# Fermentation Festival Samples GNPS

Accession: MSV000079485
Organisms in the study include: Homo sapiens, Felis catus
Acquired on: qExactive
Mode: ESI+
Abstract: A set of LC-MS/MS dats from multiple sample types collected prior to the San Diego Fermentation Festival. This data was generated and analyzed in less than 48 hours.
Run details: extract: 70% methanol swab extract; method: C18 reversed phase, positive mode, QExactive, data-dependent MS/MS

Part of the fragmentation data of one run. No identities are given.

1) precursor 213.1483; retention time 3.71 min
- 105.070,9
- 107.086,69
- 109.101,27
- 111.081,22
- 117.070,24
- 119.086,31
- 121.101,35
- 123.117,15
- 131.086,20
- 133.101,41
- 135.117,67
- 137.096,16
- 149.132,100
- 153.127,28
- 159.117,43
- 167.143,14
- 177.127,31
- 195.138,60

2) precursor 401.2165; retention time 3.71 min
- 107.086,20
- 111.081,56
- 121.065,3
- 125.096,100
- 129.091,11
- 135.080,11
- 139.075,11
- 143.107,5
- 153.091,9
- 157.086,41
- 171.102,15
- 175.096,53
- 189.112,53
- 213.112,26
- 227.128,29
- 245.138,3
- 383.208,3
- 401.217,32

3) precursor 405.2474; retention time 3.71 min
- 107.086,21
- 111.081,2
- 125.096,100
- 135.081,8
- 143.107,15
- 153.091,11
- 171.101,24
- 189.112,96
- 199.133,6
- 217.143,42
- 227.127,47
- 245.113,2
- 245.138,47
- 277.181,3
- 289.142,4
- 295.193,3
- 369.227,15
- 387.238,31

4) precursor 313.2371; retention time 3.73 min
- 107.086,54
- 109.101,68
- 111.081,32
- 119.086,29
- 121.101,67
- 123.080,30
- 125.096,44
- 133.101,36
- 135.117,48
- 137.096,34
- 139.112,50
- 147.117,45
- 149.132,53
- 151.112,46
- 165.127,30
- 259.205,29
- 277.216,100
- 295.226,27

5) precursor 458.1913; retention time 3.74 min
- 227.081,4
- 255.076,15
- 279.076,13
- 281.092,6
- 291.076,22
- 299.102,22
- 309.086,100
- 322.155,5
- 326.112,4
- 327.097,70
- 346.154,3
- 368.160,9
- 376.164,4
- 392.160,14
- 394.176,29
- 412.186,10
- 422.169,6
- 440.181,36

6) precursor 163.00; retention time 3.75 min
- 105.034,45
- 116.966,23
- 139.982,100
- 145.065,1

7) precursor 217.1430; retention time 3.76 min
- 107.086,37
- 109.101,4
- 111.044,7
- 111.080,3
- 117.070,2
- 125.096,100
- 129.069,3
- 135.080,29
- 143.106,4
- 153.091,22
- 155.070,10
- 171.102,8
- 171.138,10
- 173.081,10
- 176.095,4
- 185.101,7
- 189.112,4
- 217.142,29

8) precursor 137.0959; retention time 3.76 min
- 107.086,8
- 109.065,15
- 109.101,74
- 119.086,16
- 122.036,1
- 137.096,100

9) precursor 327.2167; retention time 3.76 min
- 105.070,28
- 107.086,62
- 109.101,57
- 111.080,38
- 119.086,34
- 121.101,60
- 123.081,54
- 125.096,55
- 133.101,47
- 139.112,51
- 145.101,27
- 147.117,26
- 149.096,46
- 159.117,38
- 163.112,39
- 167.106,28
- 275.200,100
- 293.210,60

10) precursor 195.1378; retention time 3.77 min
- 105.070,14
- 107.086,55
- 109.101,9
- 111.081,16
- 117.070,33
- 119.086,11
- 121.065,17
- 121.101,26
- 123.117,11
- 131.085,36
- 133.101,95
- 135.080,14
- 135.117,97
- 149.132,83
- 151.111,15
- 159.117,64
- 177.127,42
- 195.138,100

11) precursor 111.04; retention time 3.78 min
- 111.044,28
- 111.056,4
- 111.081,100
- 111.108,5

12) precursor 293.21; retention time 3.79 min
- 105.070,33
- 107.086,46
- 109.101,33
- 119.086,41
- 121.101,30
- 123.080,27
- 125.096,29
- 131.086,29
- 133.101,40
- 145.101,28
- 147.117,37
- 149.096,39
- 151.112,51
- 159.117,29
- 163.111,30
- 265.097,34
- 275.200,100
- 293.211,62

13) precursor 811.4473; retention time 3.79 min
- 109.101,34
- 135.117,32
- 141.018,85
- 149.132,45
- 161.132,33
- 163.148,34
- 175.148,40
- 177.163,31
- 189.164,68
- 201.164,38
- 203.179,71
- 215.179,44
- 235.169,38
- 261.185,46
- 397.310,27
- 409.346,43
- 437.341,100
- 455.352,35

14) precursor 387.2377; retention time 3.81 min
- 107.086,27
- 109.101,2
- 111.081,2
- 125.096,100
- 135.080,6
- 143.107,9
- 153.091,10
- 171.101,14
- 189.112,51
- 199.133,4
- 227.128,8
- 245.069,2
- 245.139,4
- 301.096,2
- 351.215,7
- 369.188,4
- 369.229,2
- 387.242,6

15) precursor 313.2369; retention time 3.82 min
- 107.086,54
- 109.102,99
- 119.086,40
- 121.101,58
- 123.081,32
- 125.096,54
- 133.101,37
- 135.117,47
- 137.096,41
- 139.112,59
- 147.117,41
- 149.133,37
- 151.112,31
- 155.106,34
- 165.127,32
- 173.117,42
- 249.221,26
- 277.215,100

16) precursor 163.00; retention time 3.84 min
- 105.034,16
- 116.966,30
- 139.982,100
- 145.065,1

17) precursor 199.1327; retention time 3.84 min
- 100.076,5
- 107.086,55
- 109.101,7
- 111.044,3
- 111.081,8
- 111.117,7
- 117.070,5
- 121.101,4
- 125.096,100
- 135.080,19
- 135.116,3
- 143.107,2
- 153.091,5
- 158.154,4
- 163.148,8
- 181.122,3
- 181.158,2
- 199.131,4

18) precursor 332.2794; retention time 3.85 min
- 107.086,8
- 109.101,16
- 117.070,6
- 119.086,5
- 121.101,18
- 123.117,6
- 125.097,5
- 131.085,12
- 135.117,14
- 149.060,38
- 209.060,6
- 248.237,6
- 253.085,7
- 260.237,6
- 278.220,6
- 278.247,49
- 296.258,73
- 314.269,100

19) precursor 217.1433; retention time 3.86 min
- 107.086,35
- 109.102,3
- 111.044,6
- 111.081,3
- 117.070,2
- 125.096,100
- 129.070,2
- 135.080,26
- 143.106,4
- 153.091,22
- 155.070,10
- 159.117,2
- 171.102,8
- 171.138,9
- 173.081,8
- 189.112,6
- 193.947,3
- 217.143,23

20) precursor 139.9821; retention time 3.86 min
- 111.968,1
- 116.966,100
- 139.982,70

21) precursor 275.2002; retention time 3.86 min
- 105.070,30
- 107.086,12
- 109.101,10
- 119.086,33
- 121.101,10
- 131.085,14
- 133.101,30
- 135.117,9
- 141.091,13
- 145.101,15
- 147.117,33
- 159.117,26
- 161.133,14
- 185.132,16
- 203.143,11
- 239.179,10
- 257.190,22
- 275.200,100

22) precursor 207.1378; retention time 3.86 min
- 105.070,18
- 107.086,39
- 109.065,26
- 119.049,19
- 119.085,19
- 123.081,31
- 135.081,33
- 137.096,29
- 147.044,23
- 147.081,21
- 147.117,29
- 149.096,52
- 151.076,23
- 164.047,23
- 165.127,22
- 179.070,33
- 189.127,100
- 207.138,90

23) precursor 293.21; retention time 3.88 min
- 105.070,43
- 107.086,55
- 109.101,37
- 119.086,44
- 121.101,36
- 123.081,50
- 125.096,38
- 127.112,35
- 131.086,33
- 133.101,47
- 137.096,36
- 145.101,38
- 147.117,56
- 149.096,45
- 151.112,40
- 163.111,44
- 275.200,100
- 293.211,70

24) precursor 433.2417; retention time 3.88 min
- 107.086,9
- 109.102,2
- 125.096,64
- 135.080,7
- 143.106,5
- 153.091,9
- 171.101,20
- 189.112,75
- 227.128,100
- 245.138,48
- 397.222,12
- 415.234,14

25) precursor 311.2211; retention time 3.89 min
- 105.070,22
- 107.086,46
- 109.101,37
- 119.086,26
- 121.101,30
- 123.081,30
- 125.096,65
- 133.101,33
- 137.096,23
- 139.111,27
- 149.096,29
- 151.112,27
- 155.106,24
- 159.117,26
- 163.112,52
- 177.127,24
- 275.200,80
- 293.210,100

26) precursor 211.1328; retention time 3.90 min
- 105.034,29
- 105.070,34
- 107.086,18
- 111.044,45
- 111.081,18
- 113.060,29
- 119.086,38
- 131.086,24
- 133.101,56
- 135.117,25
- 147.117,46
- 149.060,38
- 153.091,23
- 157.101,40
- 175.112,48
- 175.148,34
- 193.122,100
- 211.133,65

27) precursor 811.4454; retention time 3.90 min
- 107.086,27
- 109.101,43
- 135.117,29
- 141.018,100
- 147.116,33
- 149.132,39
- 161.132,33
- 163.148,29
- 175.148,39
- 177.163,33
- 189.163,54
- 201.164,26
- 203.179,62
- 215.180,38
- 217.194,25
- 409.347,27
- 419.330,46
- 437.341,75

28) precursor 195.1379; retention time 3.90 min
- 105.034,47
- 107.086,73
- 109.101,20
- 111.081,24
- 117.070,21
- 121.065,20
- 121.101,40
- 131.086,24
- 133.101,50
- 135.080,16
- 135.117,100
- 149.059,26
- 149.132,76
- 159.117,55
- 177.055,15
- 177.127,47
- 177.164,21
- 195.137,72

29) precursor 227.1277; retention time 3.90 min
- 107.086,19
- 109.101,15
- 111.081,8
- 121.101,7
- 123.080,7
- 125.096,53
- 133.101,5
- 135.080,8
- 135.117,5
- 151.112,29
- 153.091,6
- 171.101,8
- 173.132,4
- 189.112,31
- 191.142,5
- 209.117,5
- 209.153,8
- 227.127,100

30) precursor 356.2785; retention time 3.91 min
- 105.070,8
- 107.086,15
- 109.101,8
- 119.086,8
- 121.101,15
- 131.085,6
- 133.101,11
- 135.117,11
- 145.101,6
- 147.117,12
- 149.132,6
- 161.132,9
- 173.133,6
- 259.205,6
- 302.248,6
- 320.258,100
- 321.244,6
- 338.269,7

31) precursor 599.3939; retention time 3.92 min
- 107.086,22
- 109.101,26
- 119.086,21
- 121.101,24
- 133.101,22
- 147.117,31
- 149.132,38
- 161.132,31
- 163.148,23
- 175.148,35
- 177.163,36
- 187.148,31
- 189.164,82
- 201.163,27
- 203.179,100
- 205.158,50
- 215.179,24
- 409.346,45

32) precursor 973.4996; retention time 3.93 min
- 141.018,53
- 149.132,43
- 161.132,29
- 175.148,42
- 177.164,40
- 187.148,32
- 189.164,100
- 201.164,40
- 203.179,90
- 205.159,40
- 207.174,30
- 215.179,36
- 235.169,28
- 249.184,32
- 391.335,31
- 409.346,88
- 437.340,42
- 581.384,31

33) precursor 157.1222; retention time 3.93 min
- 101.060,3
- 111.081,9
- 111.117,17
- 115.964,7
- 121.101,57
- 126.956,2
- 129.070,8
- 139.075,7
- 139.112,100
- 157.122,47

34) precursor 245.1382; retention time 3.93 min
- 107.086,18
- 109.102,2
- 125.096,100
- 135.080,9
- 143.070,2
- 143.107,7
- 153.091,8
- 171.101,17
- 173.097,1
- 184.093,3
- 189.112,65
- 193.098,2
- 199.147,1
- 227.127,8
- 227.179,1
- 245.137,36

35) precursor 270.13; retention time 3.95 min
- 119.085,2
- 136.111,2
- 158.096,2
- 176.143,46
- 184.052,12
- 194.073,5
- 194.153,2
- 212.083,60
- 252.115,100

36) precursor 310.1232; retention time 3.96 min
- 100.022,35
- 116.017,32
- 118.032,37
- 166.956,100
- 184.967,3
- 197.998,2
- 223.019,2
- 274.187,1
- 292.197,3

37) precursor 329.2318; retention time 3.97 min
- 107.086,28
- 109.101,36
- 121.101,26
- 125.096,37
- 133.101,19
- 139.112,44
- 147.117,21
- 149.096,19
- 151.112,22
- 155.107,19
- 157.122,29
- 163.112,37
- 175.112,19
- 189.112,20
- 193.122,68
- 211.132,39
- 275.200,40
- 293.211,100

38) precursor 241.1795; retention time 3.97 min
- 107.086,70
- 109.065,3
- 109.101,6
- 121.101,13
- 125.096,100
- 135.117,3
- 143.107,20
- 145.102,3
- 149.133,3
- 163.112,8
- 176.933,3
- 181.123,7
- 181.158,10
- 194.944,25
- 195.138,7
- 195.175,3
- 217.959,14
- 223.169,7

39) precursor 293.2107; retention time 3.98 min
- 105.070,9
- 107.086,16
- 109.101,11
- 119.086,10
- 121.101,10
- 123.080,10
- 125.096,9
- 133.101,9
- 145.101,10
- 149.096,13
- 151.112,34
- 159.117,8
- 163.111,25
- 165.127,11
- 177.127,10
- 223.132,22
- 275.200,23
- 293.210,100

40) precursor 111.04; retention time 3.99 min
- 101.518,100

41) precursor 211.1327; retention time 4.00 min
- 105.070,28
- 107.086,15
- 109.065,12
- 111.044,15
- 111.081,17
- 113.060,13
- 119.086,35
- 121.101,16
- 129.070,21
- 131.086,24
- 133.101,36
- 147.117,35
- 149.096,14
- 157.101,48
- 175.112,48
- 175.148,12
- 193.122,100
- 211.133,47

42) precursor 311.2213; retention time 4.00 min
- 107.086,18
- 109.101,36
- 119.086,16
- 121.101,14
- 125.096,28
- 133.101,15
- 137.096,16
- 139.112,52
- 151.112,44
- 155.107,23
- 163.112,30
- 165.128,12
- 177.128,18
- 195.138,13
- 257.190,12
- 275.200,38
- 293.211,100
- 311.219,14

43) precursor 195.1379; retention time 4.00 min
- 105.070,19
- 107.086,79
- 109.101,18
- 111.081,18
- 117.070,31
- 119.086,15
- 121.065,26
- 121.101,45
- 131.085,37
- 133.101,62
- 135.080,18
- 135.117,92
- 149.132,80
- 151.112,17
- 159.117,79
- 177.127,48
- 177.164,21
- 195.138,100

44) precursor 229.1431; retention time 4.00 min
- 105.070,12
- 107.086,8
- 109.101,25
- 110.105,8
- 111.081,16
- 119.086,13
- 121.101,8
- 131.085,8
- 133.101,12
- 137.096,7
- 147.117,20
- 149.096,7
- 157.101,20
- 175.112,30
- 176.151,10
- 193.122,100
- 211.133,72
- 229.141,20

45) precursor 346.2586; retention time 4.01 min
- 107.086,13
- 109.101,22
- 121.101,11
- 123.081,17
- 125.096,26
- 139.111,22
- 141.091,27
- 155.106,17
- 157.122,32
- 163.111,23
- 173.118,16
- 175.111,16
- 189.111,17
- 193.122,55
- 195.138,11
- 211.133,85
- 275.200,21
- 293.211,100

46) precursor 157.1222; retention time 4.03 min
- 101.060,5
- 108.054,2
- 111.081,13
- 111.117,12
- 115.075,3
- 115.099,2
- 115.112,3
- 115.965,10
- 121.101,53
- 129.070,6
- 139.075,5
- 139.112,92
- 148.881,3
- 157.122,100

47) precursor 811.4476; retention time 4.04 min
- 109.101,33
- 121.101,31
- 135.117,31
- 141.018,99
- 149.133,49
- 161.132,38
- 163.148,29
- 175.148,35
- 177.164,32
- 189.164,73
- 201.163,38
- 203.179,87
- 215.179,42
- 235.169,43
- 261.185,43
- 409.347,46
- 437.341,100
- 455.351,35

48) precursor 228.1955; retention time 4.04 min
- 105.070,10
- 107.086,11
- 109.101,100
- 111.081,16
- 119.086,26
- 123.080,8
- 123.117,13
- 133.101,28
- 135.117,9
- 137.096,15
- 147.117,19
- 149.132,12
- 151.148,15
- 175.148,88
- 182.096,9
- 193.159,29
- 210.185,7
- 211.169,8

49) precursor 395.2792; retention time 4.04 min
- 107.086,40
- 109.102,25
- 123.081,27
- 125.096,100
- 127.112,61
- 133.101,26
- 135.081,27
- 147.117,32
- 149.096,25
- 155.107,69
- 165.127,39
- 173.133,29
- 189.127,49
- 191.143,28
- 193.159,27
- 207.139,24
- 209.154,36
- 221.153,37

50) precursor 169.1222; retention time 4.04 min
- 105.070,7
- 107.086,100
- 109.029,1
- 109.065,6
- 109.101,26
- 111.081,2
- 113.096,2
- 123.081,8
- 123.117,33
- 125.060,1
- 133.101,12
- 141.054,3
- 151.026,1
- 151.076,3
- 151.112,41
- 151.147,2
- 166.024,1
- 169.122,18

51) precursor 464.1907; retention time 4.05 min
- 105.034,10
- 149.023,40
- 149.060,100
- 193.049,1
- 193.086,13
- 203.127,1
- 241.143,2
- 259.153,1

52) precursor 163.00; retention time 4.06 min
- 105.034,11
- 116.966,26
- 139.982,100
- 145.065,2

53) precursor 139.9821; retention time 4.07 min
- 111.969,2
- 116.966,100
- 118.970,1
- 139.982,69

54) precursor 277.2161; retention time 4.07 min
- 105.070,14
- 107.086,48
- 109.101,19
- 111.081,12
- 119.086,19
- 121.101,56
- 133.101,29
- 135.117,64
- 145.101,14
- 147.117,26
- 149.132,43
- 161.132,12
- 163.111,13
- 195.117,19
- 213.127,17
- 241.195,13
- 259.205,17
- 277.216,100

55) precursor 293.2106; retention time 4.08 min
- 107.086,18
- 109.101,15
- 119.086,17
- 121.101,16
- 123.080,13
- 125.096,13
- 131.086,15
- 133.101,19
- 147.117,22
- 149.096,28
- 151.112,55
- 159.117,14
- 163.111,31
- 165.127,15
- 177.127,23
- 223.132,14
- 275.200,79
- 293.211,100

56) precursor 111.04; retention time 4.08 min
- 109.630,4
- 111.044,56
- 111.081,100

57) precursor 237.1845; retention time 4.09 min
- 105.070,11
- 107.086,20
- 109.065,23
- 109.101,19
- 119.086,8
- 121.101,11
- 123.117,16
- 125.096,11
- 127.112,75
- 133.101,43
- 143.106,12
- 145.101,25
- 151.112,100
- 155.107,20
- 159.116,9
- 201.163,7
- 219.174,7
- 237.184,10

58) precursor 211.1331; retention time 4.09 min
- 105.034,79
- 105.070,41
- 107.086,38
- 109.102,45
- 113.060,65
- 119.086,55
- 133.101,63
- 135.117,30
- 137.096,32
- 147.117,43
- 149.060,100
- 153.091,32
- 157.101,31
- 165.090,27
- 175.112,53
- 175.148,35
- 193.122,96
- 211.132,37

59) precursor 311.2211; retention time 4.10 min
- 107.086,30
- 109.101,43
- 111.081,20
- 119.086,24
- 121.101,21
- 125.096,48
- 133.101,36
- 139.112,34
- 149.096,31
- 151.112,31
- 155.106,23
- 163.112,50
- 177.127,29
- 179.106,29
- 195.138,21
- 257.190,20
- 275.200,70
- 293.211,100

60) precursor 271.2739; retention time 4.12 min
- 109.101,2
- 133.101,1
- 183.174,1
- 217.195,1
- 240.232,100
- 248.124,2
- 253.118,1
- 254.247,12
- 271.274,14

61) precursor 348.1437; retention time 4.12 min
- 105.034,8
- 109.101,2
- 121.028,16
- 149.060,85
- 155.107,3
- 165.055,100
- 173.118,4

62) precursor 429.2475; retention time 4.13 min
- 107.086,30
- 109.102,5
- 111.080,3
- 111.117,7
- 121.101,67
- 125.096,94
- 135.080,6
- 139.112,100
- 143.107,5
- 149.096,13
- 153.091,6
- 171.102,15
- 185.117,6
- 189.112,55
- 203.128,48
- 227.128,30
- 241.143,24
- 411.238,11

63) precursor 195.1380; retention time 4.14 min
- 105.070,16
- 107.086,44
- 111.081,15
- 117.070,22
- 119.086,13
- 121.065,12
- 121.101,31
- 131.086,26
- 133.101,50
- 135.080,24
- 135.117,58
- 149.132,51
- 151.111,16
- 159.117,61
- 177.091,14
- 177.127,48
- 177.163,21
- 195.138,100

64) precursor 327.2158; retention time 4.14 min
- 105.070,29
- 107.086,29
- 109.102,41
- 111.081,33
- 121.101,34
- 123.080,22
- 125.096,54
- 133.101,25
- 135.080,27
- 137.096,28
- 153.091,22
- 163.112,25
- 179.106,23
- 193.123,40
- 245.190,32
- 263.200,45
- 273.184,35
- 291.195,100

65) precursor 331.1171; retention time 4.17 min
- 105.034,13
- 109.101,2
- 111.044,1
- 121.029,29
- 121.101,1
- 135.117,1
- 149.060,85
- 165.054,100
- 178.167,1
- 331.116,1

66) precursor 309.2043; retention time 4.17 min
- 107.086,9
- 109.065,8
- 109.101,7
- 119.085,8
- 121.101,7
- 123.081,9
- 125.096,10
- 137.096,7
- 163.111,7
- 165.090,9
- 179.107,7
- 193.122,51
- 205.122,15
- 245.190,8
- 263.200,7
- 273.184,14
- 291.194,33
- 309.203,100

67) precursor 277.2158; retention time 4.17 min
- 105.070,19
- 107.086,50
- 109.101,24
- 111.081,12
- 119.086,18
- 121.101,53
- 133.101,25
- 135.117,65
- 145.101,13
- 147.117,19
- 149.132,42
- 161.132,16
- 163.112,11
- 163.148,11
- 175.147,13
- 177.127,11
- 259.205,18
- 277.215,100

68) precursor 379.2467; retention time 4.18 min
- 107.086,13
- 109.102,10
- 111.081,6
- 121.101,18
- 125.060,5
- 125.096,16
- 127.112,6
- 133.101,11
- 135.117,10
- 139.112,5
- 147.117,6
- 149.096,5
- 149.132,12
- 183.138,12
- 191.106,6
- 209.117,80
- 361.235,5
- 379.246,100

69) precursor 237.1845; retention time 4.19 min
- 105.070,13
- 107.086,21
- 109.065,20
- 109.101,18
- 119.086,8
- 121.101,11
- 123.117,12
- 125.096,10
- 127.112,67
- 133.101,44
- 139.112,7
- 143.107,13
- 145.101,23
- 151.112,100
- 155.106,19
- 159.117,10
- 201.163,7
- 237.185,9

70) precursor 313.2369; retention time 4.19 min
- 107.086,44
- 109.101,88
- 113.096,27
- 119.086,33
- 121.101,53
- 125.096,40
- 133.101,31
- 135.117,41
- 137.096,32
- 141.127,74
- 147.117,29
- 149.132,26
- 155.107,31
- 163.112,28
- 173.117,30
- 277.179,35
- 277.215,100
- 295.226,57

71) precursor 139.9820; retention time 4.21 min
- 111.969,2
- 116.966,100
- 118.971,1
- 139.982,59

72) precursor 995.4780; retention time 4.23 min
- 220.272,4
- 361.075,8
- 385.985,4
- 481.364,32
- 482.367,56
- 537.105,24
- 538.107,7
- 601.453,6
- 657.394,30
- 658.401,100

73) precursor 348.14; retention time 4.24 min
- 105.034,11
- 121.029,10
- 125.096,2
- 137.023,2
- 138.026,2
- 149.060,100
- 150.063,4
- 165.055,99
- 181.049,4
- 182.053,4
- 189.112,3

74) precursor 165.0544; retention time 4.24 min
- 100.953,2
- 109.065,1
- 109.101,2
- 111.044,3
- 116.966,3
- 118.963,6
- 119.086,2
- 121.029,51
- 123.044,2
- 123.080,2
- 123.117,1
- 137.096,2
- 137.132,1
- 139.982,2
- 141.978,36
- 147.080,2
- 147.117,2
- 165.055,100
